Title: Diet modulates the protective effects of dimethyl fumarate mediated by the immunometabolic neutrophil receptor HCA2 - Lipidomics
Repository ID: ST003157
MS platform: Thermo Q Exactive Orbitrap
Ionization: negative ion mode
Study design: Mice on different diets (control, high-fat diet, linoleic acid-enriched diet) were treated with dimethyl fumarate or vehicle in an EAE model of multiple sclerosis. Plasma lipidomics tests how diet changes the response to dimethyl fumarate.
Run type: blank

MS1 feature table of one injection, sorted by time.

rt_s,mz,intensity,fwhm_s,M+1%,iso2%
118,689.259,2.3e4,9,-,-
118,527.069,2.1e4,10,-,-
118,1666.962,2.1e4,13,-,-
118,1366.978,2.0e4,12,-,-
118,689.044,2.0e4,10,-,-
118,683.029,1.8e4,14,-,-
118,459.081,1.8e4,10,-,-
118,429.151,1.7e4,15,-,-
118,559.087,1.7e4,10,-,-
120,479.065,3.4e4,10,-,-
120,413.082,2.4e4,11,-,-
120,581.313,2.3e4,9,-,-
120,741.060,2.2e4,8,-,-
120,831.251,2.2e4,8,-,-
121,537.097,5.0e4,12,-,-
121,411.078,4.5e4,10,-,-
121,615.041,4.5e4,10,-,-
121,585.290,4.2e4,9,-,-
121,417.228,3.7e4,11,-,-
121,605.085,3.4e4,11,-,-
121,667.056,2.1e4,10,-,-
123,365.140,3.0e4,11,-,-
132,387.156,2.5e4,11,-,-
134,377.162,3.3e4,11,-,-
134,415.318,2.1e4,10,-,-
134,323.169,2.0e4,21,-,-
135,394.152,2.4e4,11,-,-
136,583.119,2.3e4,14,-,-
138,396.146,4.6e4,12,14,-
138,515.131,3.4e4,11,23,-
138,1865.940,2.8e4,38,-,-
138,719.094,1.8e4,10,-,-
139,369.127,3.5e4,11,-,-
139,441.127,3.4e4,12,28,-
139,447.144,3.0e4,14,24,-
139,651.106,2.0e4,8,-,-
139,577.102,1.8e4,11,-,-
140,524.849,1.9e4,29,-,-
142,421.188,2.1e4,10,-,-
143,421.227,1.9e4,11,-,-
